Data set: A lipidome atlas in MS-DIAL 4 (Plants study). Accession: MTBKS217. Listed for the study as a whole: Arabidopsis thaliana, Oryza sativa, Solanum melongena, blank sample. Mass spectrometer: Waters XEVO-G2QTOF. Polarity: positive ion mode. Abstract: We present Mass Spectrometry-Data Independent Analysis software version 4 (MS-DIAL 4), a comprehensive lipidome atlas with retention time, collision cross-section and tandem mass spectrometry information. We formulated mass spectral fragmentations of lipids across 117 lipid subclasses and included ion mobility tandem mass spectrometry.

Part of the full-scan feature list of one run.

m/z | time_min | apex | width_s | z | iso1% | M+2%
645.416 | 2.59 | 9.7e2 | 15 | - | - | -
1413.451 | 2.59 | 5.0e2 | 16 | - | - | -
1412.772 | 2.59 | 4.6e2 | 9 | - | - | -
371.099 | 2.59 | 4.4e2 | 9 | - | - | -
813.542 | 2.59 | 3.0e2 | 11 | - | - | -
420.289 | 2.59 | 3.0e2 | 9 | - | - | -
1060.844 | 2.62 | 3.9e2 | 17 | - | - | -
1077.571 | 2.65 | 1.8e3 | 9 | 1 | 27 | -
271.274 | 2.65 | 1.7e3 | 27 | - | - | -
1082.909 | 2.65 | 9.1e2 | 5 | - | - | -
1078.233 | 2.65 | 6.8e2 | 7 | - | - | -
151.095 | 2.65 | 3.0e2 | 18 | - | - | -
854.549 | 2.65 | 2.8e2 | 12 | - | - | -
783.465 | 2.68 | 1.7e3 | 12 | - | - | -
824.546 | 2.68 | 1.6e3 | 15 | - | - | -
391.282 | 2.68 | 1.5e3 | 15 | 1 | 16 | -
782.533 | 2.68 | 1.3e3 | 9 | - | - | -
802.473 | 2.68 | 1.2e3 | 13 | - | - | -
767.477 | 2.68 | 4.6e2 | 10 | - | - | -
328.320 | 2.68 | 3.3e2 | 7 | - | - | -
234.054 | 2.68 | 3.0e2 | 23 | - | - | -
761.485 | 2.71 | 2.1e3 | 8 | - | - | -
1077.903 | 2.71 | 1.4e3 | 11 | - | - | -
1060.604 | 2.71 | 7.8e2 | 11 | - | - | -
1413.119 | 2.71 | 6.7e2 | 20 | - | - | -
139.040 | 2.71 | 5.5e2 | 20 | - | - | -
643.468 | 2.71 | 3.9e2 | 17 | - | - | -
790.537 | 2.71 | 3.7e2 | 14 | - | - | -
1071.564 | 2.72 | 2.3e3 | 4 | 3 | 174 | -
1040.561 | 2.72 | 2.2e3 | 3 | - | - | -
1007.545 | 2.72 | 1.7e3 | 5 | - | - | -
1040.819 | 2.72 | 1.6e3 | 4 | - | - | -
221.154 | 2.72 | 1.3e3 | 6 | - | - | -
1044.569 | 2.72 | 1.2e3 | 6 | 2 | 145 | -
193.157 | 2.72 | 8.9e2 | 4 | - | - | -
1044.323 | 2.72 | 8.8e2 | 11 | - | - | -
1348.749 | 2.72 | 8.7e2 | 5 | - | - | -
976.561 | 2.72 | 6.0e2 | 5 | - | - | -
1219.873 | 2.72 | 5.3e2 | 8 | - | - | -
301.218 | 2.72 | 5.1e2 | 4 | - | - | -
445.307 | 2.72 | 5.0e2 | 10 | - | - | -
311.294 | 2.72 | 3.6e2 | 15 | - | - | -
1398.758 | 2.72 | 3.6e2 | 9 | - | - | -
968.592 | 2.74 | 1.5e3 | 9 | 1 | 52 | -
209.150 | 2.74 | 1.1e3 | 6 | - | - | -
991.560 | 2.74 | 9.7e2 | 3 | - | - | -
171.146 | 2.74 | 8.9e2 | 6 | - | - | -
798.507 | 2.74 | 8.7e2 | 12 | - | - | -
405.302 | 2.74 | 5.8e2 | 7 | - | - | -
586.423 | 2.74 | 5.3e2 | 12 | - | - | -
794.531 | 2.75 | 2.4e3 | 3 | - | - | -
970.603 | 2.75 | 2.1e3 | 6 | 1 | 46 | -
754.466 | 2.75 | 8.6e2 | 8 | 1 | 48 | -
338.343 | 2.75 | 6.1e2 | 14 | - | - | -
992.577 | 2.75 | 4.2e2 | 6 | - | - | -
793.532 | 2.75 | 4.1e2 | 11 | - | - | -
793.490 | 2.75 | 3.9e2 | 8 | - | - | -
149.932 | 2.77 | 1.3e3 | 72 | - | - | -
581.410 | 2.77 | 4.7e2 | 20 | - | - | -
973.560 | 2.77 | 3.7e2 | 9 | 1 | 61 | -
801.475 | 2.78 | 2.0e3 | 11 | - | - | -
582.416 | 2.78 | 1.2e3 | 4 | - | - | -
834.561 | 2.78 | 7.6e2 | 11 | - | - | -
384.349 | 2.80 | 5.1e2 | 12 | - | - | -
1168.975 | 2.81 | 2.2e3 | 4 | 3 | 234 | -
420.791 | 2.81 | 1.3e3 | 4 | - | - | -
601.226 | 2.81 | 8.7e2 | 4 | - | - | -
800.517 | 2.83 | 2.3e3 | 8 | - | - | -
440.787 | 2.83 | 1.8e3 | 6 | - | - | -
846.573 | 2.84 | 8.1e2 | 11 | - | - | -
660.491 | 2.84 | 4.2e2 | 7 | - | - | -
184.074 | 2.84 | 4.0e2 | 10 | - | - | -
279.152 | 2.84 | 3.1e2 | 8 | - | - | -
851.576 | 2.86 | 1.1e3 | 11 | - | - | -
432.790 | 2.86 | 1.0e3 | 5 | - | - | -
1164.293 | 2.86 | 6.1e2 | 8 | 3 | 107 | -
1078.233 | 2.86 | 5.0e2 | 9 | - | - | -
187.133 | 2.86 | 4.9e2 | 8 | - | - | -
420.265 | 2.88 | 1.3e3 | 4 | - | - | -
1077.912 | 2.88 | 1.3e3 | 5 | - | - | -
600.323 | 2.88 | 8.8e2 | 15 | - | - | -
1165.296 | 2.88 | 7.7e2 | 9 | - | - | -
226.182 | 2.88 | 7.6e2 | 3 | - | - | -
788.522 | 2.88 | 6.8e2 | 11 | - | - | -
747.496 | 2.88 | 5.6e2 | 5 | - | - | -
287.222 | 2.88 | 5.3e2 | 5 | - | - | -
363.260 | 2.88 | 3.6e2 | 6 | - | - | -
251.189 | 2.88 | 2.9e2 | 13 | - | - | -
1071.560 | 2.90 | 2.5e3 | 6 | 3 | 154 | -
585.416 | 2.90 | 2.0e3 | 9 | - | - | -
601.315 | 2.90 | 1.4e3 | 12 | - | - | -
840.523 | 2.90 | 1.1e3 | 13 | 1 | 38 | -
783.525 | 2.90 | 9.4e2 | 8 | - | - | -
787.497 | 2.90 | 7.4e2 | 10 | - | - | -
586.433 | 2.90 | 5.2e2 | 14 | - | - | -
601.147 | 2.90 | 5.1e2 | 9 | - | - | -
1164.321 | 2.90 | 3.9e2 | 11 | - | - | -
799.537 | 2.90 | 2.8e2 | 7 | - | - | -
420.770 | 2.92 | 2.5e3 | 4 | - | - | -
782.536 | 2.92 | 1.8e3 | 15 | - | - | -
1164.963 | 2.92 | 1.1e3 | 10 | - | - | -
629.453 | 2.92 | 8.8e2 | 14 | - | - | -
602.286 | 2.92 | 8.5e2 | 7 | - | - | -
811.530 | 2.92 | 7.8e2 | 5 | - | - | -
601.240 | 2.92 | 5.2e2 | 10 | - | - | -
411.272 | 2.92 | 4.9e2 | 6 | - | - | -
790.556 | 2.92 | 3.6e2 | 7 | - | - | -
155.976 | 2.92 | 3.1e2 | 12 | - | - | -
412.775 | 2.95 | 1.7e3 | 7 | - | - | -
413.274 | 2.95 | 1.4e3 | 7 | - | - | -
836.568 | 2.95 | 1.1e3 | 7 | - | - | -
730.484 | 2.95 | 1.0e3 | 8 | - | - | -
171.148 | 2.95 | 9.3e2 | 9 | - | - | -
880.538 | 2.95 | 6.5e2 | 8 | - | - | -
659.458 | 2.95 | 6.3e2 | 6 | - | - | -
775.544 | 2.95 | 3.0e2 | 11 | - | - | -
1073.241 | 2.96 | 2.1e3 | 8 | - | - | -
167.034 | 2.96 | 6.4e2 | 6 | - | - | -
617.423 | 2.96 | 3.5e2 | 25 | - | - | -
376.343 | 2.99 | 2.3e3 | 5 | - | - | -
826.555 | 2.99 | 1.3e3 | 6 | - | - | -
834.557 | 2.99 | 5.4e2 | 11 | - | - | -
221.149 | 2.99 | 4.3e2 | 9 | - | - | -
139.043 | 2.99 | 3.7e2 | 10 | - | - | -
616.433 | 2.99 | 3.0e2 | 14 | - | - | -
830.492 | 3.00 | 2.3e3 | 5 | - | - | -
611.463 | 3.00 | 2.2e3 | 5 | - | - | -
798.552 | 3.00 | 1.9e3 | 6 | - | - | -
774.526 | 3.00 | 1.9e3 | 9 | - | - | -
815.519 | 3.00 | 8.3e2 | 20 | - | - | -
566.407 | 3.00 | 5.9e2 | 10 | - | - | -
838.553 | 3.00 | 4.4e2 | 7 | - | - | -
607.429 | 3.00 | 4.2e2 | 7 | - | - | -
447.381 | 3.01 | 1.5e3 | 7 | - | - | -
795.528 | 3.01 | 1.5e3 | 9 | - | - | -
811.495 | 3.01 | 1.4e3 | 7 | - | - | -
441.379 | 3.01 | 1.1e3 | 7 | - | - | -
846.543 | 3.01 | 4.7e2 | 3 | - | - | -
975.570 | 3.01 | 4.5e2 | 6 | - | - | -
845.490 | 3.01 | 4.3e2 | 5 | - | - | -
837.572 | 3.01 | 3.9e2 | 6 | - | - | -
810.563 | 3.02 | 1.5e3 | 3 | - | - | -
882.581 | 3.02 | 7.6e2 | 11 | - | - | -
630.460 | 3.02 | 5.9e2 | 13 | - | - | -
785.493 | 3.02 | 4.9e2 | 13 | - | - | -
860.578 | 3.03 | 1.5e3 | 5 | - | - | -
756.513 | 3.03 | 1.0e3 | 8 | - | - | -
813.556 | 3.03 | 7.9e2 | 12 | - | - | -
359.371 | 3.03 | 5.3e2 | 5 | - | - | -
197.000 | 3.03 | 2.7e2 | 15 | - | - | -
854.588 | 3.04 | 1.5e3 | 4 | - | - | -
802.530 | 3.04 | 3.7e2 | 7 | - | - | -
420.772 | 3.08 | 2.2e3 | 6 | 2 | 51 | -
170.129 | 3.08 | 1.5e3 | 74 | - | - | -
823.575 | 3.08 | 8.3e2 | 12 | - | - | -
853.582 | 3.08 | 5.1e2 | 11 | - | - | -
151.098 | 3.08 | 4.2e2 | 27 | - | - | -
772.552 | 3.10 | 2.7e3 | 12 | - | - | -
413.779 | 3.10 | 2.5e3 | 5 | - | - | -
843.550 | 3.10 | 1.4e3 | 9 | - | - | -
411.781 | 3.10 | 1.1e3 | 11 | - | - | -
811.555 | 3.10 | 9.7e2 | 16 | - | - | -
946.610 | 3.10 | 5.0e2 | 13 | - | - | -
823.557 | 3.13 | 1.3e3 | 23 | - | - | -
816.544 | 3.13 | 7.5e2 | 12 | - | - | -
129.103 | 3.13 | 6.0e2 | 29 | - | - | -
191.071 | 3.17 | 2.6e3 | 12 | - | - | -
770.526 | 3.17 | 2.2e3 | 8 | - | - | -
425.292 | 3.17 | 1.8e3 | 16 | - | - | -
524.393 | 3.17 | 1.7e3 | 7 | - | - | -
356.352 | 3.17 | 9.8e2 | 11 | - | - | -
121.124 | 3.17 | 7.4e2 | 9 | - | - | -
755.519 | 3.17 | 6.9e2 | 10 | - | - | -
754.498 | 3.17 | 6.5e2 | 16 | - | - | -
838.567 | 3.17 | 4.3e2 | 21 | - | - | -
403.768 | 3.20 | 2.7e3 | 10 | 2 | 36 | -
422.805 | 3.20 | 2.6e3 | 12 | - | - | -
836.583 | 3.20 | 2.0e3 | 22 | - | - | -
795.547 | 3.20 | 1.4e3 | 8 | - | - | -
830.550 | 3.20 | 5.0e2 | 17 | - | - | -
842.547 | 3.23 | 2.3e3 | 15 | - | - | -
339.325 | 3.23 | 1.3e3 | 8 | - | - | -
338.263 | 3.23 | 1.0e3 | 12 | - | - | -
774.569 | 3.26 | 1.1e3 | 14 | - | - | -
824.535 | 3.26 | 8.7e2 | 12 | - | - | -
781.536 | 3.26 | 3.6e2 | 14 | - | - | -
860.590 | 3.30 | 1.1e3 | 10 | - | - | -
171.150 | 3.30 | 7.5e2 | 35 | - | - | -
712.488 | 3.30 | 6.2e2 | 12 | - | - | -
503.274 | 3.33 | 7.5e2 | 10 | - | - | -
819.552 | 3.37 | 1.8e3 | 20 | - | - | -
798.564 | 3.37 | 1.6e3 | 12 | - | - | -
952.602 | 3.40 | 2.4e3 | 6 | - | - | -
353.341 | 3.40 | 2.2e3 | 12 | - | - | -
405.275 | 3.40 | 1.5e3 | 12 | - | - | -
190.958 | 3.40 | 1.0e3 | 27 | - | - | -
111.093 | 3.40 | 3.9e2 | 44 | - | - | -
776.525 | 3.44 | 1.4e3 | 11 | - | - | -
1332.149 | 3.44 | 4.7e2 | 10 | - | - | -
345.254 | 3.47 | 2.6e3 | 15 | - | - | -
392.775 | 3.47 | 2.5e3 | 9 | - | - | -
414.300 | 3.47 | 2.1e3 | 6 | - | - | -
399.347 | 3.47 | 9.0e2 | 19 | - | - | -
769.499 | 3.55 | 1.2e3 | 17 | - | - | -
812.581 | 3.58 | 1.7e3 | 20 | - | - | -
853.397 | 3.58 | 1.2e3 | 9 | - | - | -
777.513 | 3.62 | 1.9e3 | 9 | - | - | -
1506.011 | 3.65 | 2.7e3 | 13 | - | - | -
804.546 | 3.65 | 1.7e3 | 16 | - | - | -
822.566 | 3.65 | 1.6e3 | 13 | - | - | -
1328.947 | 3.65 | 5.4e2 | 13 | - | - | -
1501.034 | 3.69 | 1.5e3 | 15 | - | - | -
149.026 | 3.69 | 6.6e2 | 15 | - | - | -
849.570 | 3.72 | 2.7e3 | 7 | - | - | -
791.550 | 3.72 | 2.2e3 | 9 | - | - | -
788.546 | 3.72 | 1.9e3 | 7 | 1 | 70 | -
816.540 | 3.72 | 6.3e2 | 13 | - | - | -
1522.063 | 3.77 | 1.8e3 | 15 | - | - | -
337.274 | 3.80 | 1.7e3 | 24 | - | - | -
599.499 | 3.87 | 2.2e3 | 6 | - | - | -
848.582 | 3.91 | 2.4e3 | 22 | - | - | -
425.798 | 3.91 | 2.3e3 | 20 | 2 | 36 | -
878.571 | 3.91 | 1.8e3 | 15 | - | - | -
184.074 | 3.94 | 2.1e3 | 24 | - | - | -
1501.065 | 3.94 | 1.2e3 | 17 | - | - | -
445.366 | 3.98 | 2.0e3 | 15 | - | - | -
1563.107 | 3.98 | 1.4e3 | 20 | - | - | -
1526.082 | 3.98 | 1.0e3 | 9 | - | - | -
553.444 | 4.02 | 1.2e3 | 20 | - | - | -
404.776 | 4.09 | 2.3e3 | 19 | - | - | -
903.559 | 4.09 | 1.8e3 | 17 | - | - | -
765.534 | 4.09 | 1.7e3 | 13 | - | - | -
793.573 | 4.09 | 1.6e3 | 15 | - | - | -
1492.069 | 4.09 | 9.6e2 | 20 | - | - | -
713.505 | 4.09 | 7.9e2 | 8 | - | - | -
1508.090 | 4.13 | 1.4e3 | 6 | - | - | -
1503.099 | 4.24 | 2.1e3 | 11 | - | - | -
322.268 | 4.27 | 2.2e3 | 20 | - | - | -
888.646 | 4.27 | 1.6e3 | 8 | - | - | -
1498.101 | 4.27 | 1.2e3 | 22 | 1 | 96 | -
787.510 | 4.27 | 5.5e2 | 13 | - | - | -
784.321 | 4.31 | 1.2e3 | 11 | - | - | -
715.514 | 4.38 | 2.3e3 | 9 | - | - | -
456.475 | 4.38 | 1.4e3 | 8 | - | - | -
814.529 | 4.38 | 9.9e2 | 9 | - | - | -
129.102 | 4.38 | 6.4e2 | 13 | - | - | -
313.273 | 4.41 | 2.3e3 | 13 | - | - | -
714.515 | 4.41 | 7.8e2 | 17 | - | - | -
454.455 | 4.49 | 1.7e3 | 11 | - | - | -
800.592 | 4.49 | 1.4e3 | 17 | - | - | -
924.669 | 4.49 | 7.9e2 | 13 | - | - | -
886.538 | 4.49 | 7.2e2 | 12 | - | - | -
963.604 | 4.49 | 6.3e2 | 23 | - | - | -
965.604 | 4.52 | 1.0e3 | 12 | - | - | -
607.495 | 4.52 | 6.0e2 | 15 | - | - | -
570.437 | 4.55 | 2.2e3 | 17 | - | - | -
965.572 | 4.55 | 2.0e3 | 20 | 1 | 66 | -
888.570 | 4.55 | 7.5e2 | 17 | - | - | -
840.644 | 4.59 | 2.6e3 | 17 | - | - | -
967.547 | 4.59 | 2.4e3 | 14 | 1 | 96 | -
841.659 | 4.59 | 1.6e3 | 8 | - | - | -
435.455 | 4.59 | 1.4e3 | 10 | - | - | -
601.422 | 4.59 | 4.8e2 | 22 | - | - | -
766.539 | 4.62 | 2.0e3 | 6 | - | - | -
808.574 | 4.62 | 1.4e3 | 16 | - | - | -
963.578 | 4.62 | 6.4e2 | 19 | - | - | -
988.694 | 4.65 | 1.9e3 | 9 | - | - | -
445.371 | 4.65 | 1.6e3 | 11 | - | - | -
734.581 | 4.65 | 1.1e3 | 7 | - | - | -
338.340 | 4.65 | 4.1e2 | 14 | - | - | -
561.508 | 4.65 | 2.9e2 | 10 | - | - | -
512.484 | 4.70 | 2.1e3 | 7 | - | - | -
451.451 | 4.70 | 1.2e3 | 9 | - | - | -
279.159 | 4.70 | 1.1e3 | 28 | - | - | -
763.587 | 4.73 | 2.4e3 | 7 | - | - | -
764.603 | 4.73 | 1.1e3 | 8 | - | - | -
151.097 | 4.73 | 4.6e2 | 21 | - | - | -
929.497 | 4.76 | 1.7e3 | 18 | - | - | -
170.130 | 4.76 | 1.7e3 | 12 | - | - | -
967.589 | 4.76 | 4.6e2 | 12 | - | - | -
886.557 | 4.79 | 2.4e3 | 10 | - | - | -
763.607 | 4.79 | 1.1e3 | 21 | - | - | -
871.675 | 4.79 | 8.1e2 | 33 | - | - | -
313.274 | 4.82 | 2.1e3 | 14 | - | - | -
724.596 | 4.82 | 9.9e2 | 8 | - | - | -
679.563 | 4.82 | 9.3e2 | 9 | - | - | -
797.586 | 4.82 | 8.2e2 | 7 | - | - | -
680.554 | 4.82 | 5.7e2 | 14 | - | - | -
703.614 | 4.82 | 4.9e2 | 16 | - | - | -
664.608 | 4.82 | 4.3e2 | 20 | - | - | -
654.599 | 4.86 | 2.7e3 | 9 | - | - | -
838.640 | 4.86 | 1.9e3 | 8 | 1 | 65 | -
783.576 | 4.86 | 1.4e3 | 16 | - | - | -
791.623 | 4.86 | 1.4e3 | 17 | - | - | -
427.375 | 4.86 | 9.9e2 | 26 | - | - | -
440.455 | 4.89 | 1.5e3 | 11 | - | - | -
575.479 | 4.89 | 9.6e2 | 9 | - | - | -
748.602 | 4.89 | 8.7e2 | 14 | - | - | -
948.577 | 4.89 | 5.2e2 | 9 | - | - | -
910.670 | 4.89 | 4.8e2 | 9 | - | - | -
473.398 | 4.92 | 2.4e3 | 7 | - | - | -
551.425 | 4.92 | 2.4e3 | 15 | 1 | 30 | 22
550.413 | 4.92 | 2.4e3 | 9 | - | - | -
746.566 | 4.92 | 1.9e3 | 9 | - | - | -
662.574 | 4.92 | 1.7e3 | 12 | - | - | -
950.609 | 4.92 | 6.8e2 | 14 | - | - | -
228.198 | 4.92 | 6.4e2 | 18 | - | - | -
950.570 | 4.92 | 6.3e2 | 10 | - | - | -
749.622 | 4.92 | 5.0e2 | 11 | - | - | -
371.315 | 4.92 | 3.7e2 | 26 | - | - | -
896.676 | 4.95 | 2.4e3 | 9 | - | - | -
869.555 | 4.95 | 2.3e3 | 6 | - | - | -
897.675 | 4.95 | 2.3e3 | 7 | - | - | -
822.651 | 4.95 | 1.2e3 | 8 | - | - | -
449.339 | 4.95 | 1.0e3 | 14 | - | - | -
898.690 | 4.95 | 7.3e2 | 11 | - | - | -
656.470 | 4.95 | 5.8e2 | 8 | - | - | -
716.527 | 4.95 | 4.8e2 | 10 | - | - | -
502.481 | 4.98 | 2.7e3 | 5 | - | - | -
949.591 | 4.98 | 2.3e3 | 6 | - | - | -
610.187 | 4.98 | 2.1e3 | 6 | - | - | -
888.565 | 4.98 | 1.6e3 | 5 | - | - | -
1052.613 | 4.98 | 1.1e3 | 6 | - | - | -
951.588 | 4.98 | 1.0e3 | 7 | - | - | -
188.956 | 4.98 | 9.2e2 | 19 | - | - | -
913.511 | 4.98 | 8.8e2 | 5 | - | - | -
870.653 | 4.98 | 8.5e2 | 13 | - | - | -
567.424 | 4.98 | 4.6e2 | 6 | - | - | -
924.701 | 4.99 | 2.1e3 | 4 | - | - | -
584.524 | 4.99 | 1.8e3 | 5 | 1 | 39 | -
427.377 | 4.99 | 1.1e3 | 16 | - | - | -
868.688 | 4.99 | 8.0e2 | 18 | - | - | -
712.492 | 4.99 | 6.0e2 | 34 | - | - | -
764.621 | 4.99 | 5.7e2 | 9 | - | - | -
419.316 | 4.99 | 5.5e2 | 12 | - | - | -
700.650 | 4.99 | 5.4e2 | 5 | - | - | -
465.843 | 4.99 | 4.5e2 | 7 | - | - | -
673.593 | 4.99 | 3.6e2 | 4 | - | - | -
924.716 | 5.00 | 2.2e3 | 5 | - | - | -
827.678 | 5.00 | 2.1e3 | 5 | - | - | -
781.562 | 5.00 | 1.2e3 | 3 | - | - | -
869.680 | 5.00 | 6.3e2 | 16 | - | - | -
187.129 | 5.00 | 3.1e2 | 11 | - | - | -
760.584 | 5.02 | 2.0e3 | 3 | - | - | -
610.577 | 5.02 | 1.2e3 | 5 | - | - | -
149.024 | 5.02 | 1.1e3 | 32 | - | - | -
997.626 | 5.02 | 6.0e2 | 3 | - | - | -
1425.979 | 5.02 | 6.0e2 | 3 | - | - | -
393.296 | 5.02 | 4.7e2 | 3 | - | - | -
121.124 | 5.02 | 4.2e2 | 33 | - | - | -
118.086 | 5.02 | 3.7e2 | 8 | - | - | -
824.658 | 5.02 | 3.7e2 | 8 | - | - | -
666.603 | 5.03 | 1.7e3 | 5 | - | - | -
667.600 | 5.03 | 1.4e3 | 5 | - | - | -
190.951 | 5.03 | 1.0e3 | 2 | - | - | -
171.151 | 5.03 | 7.9e2 | 16 | - | - | -
544.508 | 5.03 | 6.1e2 | 2 | - | - | -
585.431 | 5.03 | 5.9e2 | 6 | - | - | -
599.441 | 5.03 | 4.9e2 | 9 | - | - | -
1015.749 | 5.03 | 2.6e3 | 3 | 1 | 47 | -
998.720 | 5.03 | 2.0e3 | 5 | 1 | 52 | -
170.128 | 5.03 | 2.0e3 | 24 | - | - | -
149.931 | 5.03 | 1.2e3 | 38 | - | - | -
279.160 | 5.03 | 1.2e3 | 15 | - | - | -
844.606 | 5.03 | 1.1e3 | 11 | 1 | 43 | -
690.508 | 5.03 | 5.6e2 | 6 | - | - | -
601.419 | 5.03 | 5.5e2 | 8 | - | - | -
555.436 | 5.03 | 5.1e2 | 3 | - | - | -
151.096 | 5.03 | 4.5e2 | 10 | - | - | -
664.525 | 5.03 | 4.2e2 | 3 | - | - | -
114.091 | 5.03 | 4.0e2 | 8 | - | - | -
593.533 | 5.04 | 7.5e2 | 3 | - | - | -
701.564 | 5.04 | 6.6e2 | 2 | - | - | -
832.588 | 5.04 | 6.3e2 | 3 | - | - | -
888.582 | 5.04 | 5.1e2 | 2 | - | - | -
841.643 | 5.04 | 4.3e2 | 3 | - | - | -
450.345 | 5.04 | 4.1e2 | 6 | - | - | -
765.619 | 5.04 | 3.9e2 | 8 | - | - | -
844.686 | 5.04 | 1.9e3 | 3 | - | - | -
570.519 | 5.04 | 1.4e3 | 5 | - | - | -
905.539 | 5.04 | 3.8e2 | 7 | - | - | -
622.541 | 5.05 | 2.5e3 | 8 | - | - | -
623.533 | 5.05 | 1.0e3 | 3 | - | - | -
794.568 | 5.05 | 9.0e2 | 4 | - | - | -
763.588 | 5.05 | 8.1e2 | 5 | - | - | -
570.439 | 5.05 | 7.3e2 | 6 | - | - | -
870.667 | 5.05 | 6.9e2 | 7 | - | - | -
896.651 | 5.05 | 6.1e2 | 7 | - | - | -
854.648 | 5.05 | 5.7e2 | 6 | - | - | -
251.185 | 5.05 | 5.5e2 | 42 | - | - | -
147.932 | 5.06 | 1.6e3 | 161 | - | - | -
777.635 | 5.06 | 6.3e2 | 5 | - | - | -
111.093 | 5.06 | 3.8e2 | 38 | - | - | -
783.563 | 5.08 | 1.3e3 | 5 | - | - | -
872.676 | 5.08 | 5.4e2 | 8 | - | - | -
121.121 | 5.08 | 5.0e2 | 5 | - | - | -
420.805 | 5.08 | 4.9e2 | 5 | - | - | -
638.571 | 5.11 | 2.5e3 | 4 | - | - | -
502.480 | 5.11 | 2.1e3 | 6 | - | - | -
1203.043 | 5.11 | 1.8e3 | 5 | - | - | -
